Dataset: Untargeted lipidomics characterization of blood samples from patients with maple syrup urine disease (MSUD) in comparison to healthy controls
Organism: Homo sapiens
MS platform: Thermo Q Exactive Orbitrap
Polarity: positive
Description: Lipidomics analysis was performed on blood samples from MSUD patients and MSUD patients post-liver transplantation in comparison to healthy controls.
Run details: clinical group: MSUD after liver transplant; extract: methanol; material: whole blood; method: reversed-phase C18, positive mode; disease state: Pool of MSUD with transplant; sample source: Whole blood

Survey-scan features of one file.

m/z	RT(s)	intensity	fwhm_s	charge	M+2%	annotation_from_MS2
946.877	216	1.8e6	5	1	-
577.519	216	1.7e6	5	1	-
692.629	216	1.5e6	5	1	-	CE 20:3, C47H78O2 [M+NH4]+
960.893	216	1.4e6	5	1	22
239.225	216	1.4e6	6	1	29
501.408	216	1.2e6	11	1	-
920.861	216	1.2e6	5	1	-
211.193	216	9.7e5	9	-	-
603.534	216	9.4e5	5	1	-
952.829	216	8.1e5	5	1	-
529.440	216	7.4e5	13	1	-
876.888	216	6.4e5	5	-	-
934.875	216	6.4e5	6	1	-
876.708	216	5.6e5	7	-	-
551.503	216	5.2e5	5	-	-
1291.197	216	4.7e5	4	-	-
826.772	216	4.6e5	5	-	-
902.815	218	3.6e7	5	1	-	TG 54:3, C57H104O6 [M+NH4]+
369.351	218	2.5e7	8	1	4	C27H45+
878.810	218	2.3e7	8	-	-	TG 52:1, C55H104O6 [M+NH4]+
864.798	218	4.2e6	5	1	19
891.817	218	3.0e6	5	1	-
917.828	218	1.6e6	5	-	-
515.425	218	1.1e6	10	1	-
492.405	218	9.5e5	31	1	-
897.729	218	7.8e5	5	-	-
487.392	218	6.3e5	13	1	-
972.894	218	4.9e5	5	1	-
881.756	218	3.8e5	8	1	-
986.909	218	3.8e5	6	1	-
1319.232	219	3.6e6	5	-	-
880.823	219	3.5e6	6	1	-
930.845	219	1.8e6	5	1	-
169.170	219	7.2e5	97	1	-	C10H21N2+
183.186	219	6.8e5	96	-	-	C11H23N2+
155.154	219	4.4e5	104	1	-
670.639	219	4.4e5	5	-	-
338.342	223	4.0e5	97	1	-	C22H44NO+
256.264	227	8.7e5	50	1	-
284.295	227	5.8e5	48	1	-
161.045	286	5.0e5	9	1	-
263.171	287	4.7e5	7	1	14
244.140	287	4.6e5	7	1	-
203.113	287	4.6e5	7	1	14
199.002	287	4.3e5	7	-	-
184.082	287	3.9e5	7	-	-
345.080	288	8.1e5	7	1	-
277.176	291	2.3e6	5	1	-	C12H25N2O5+
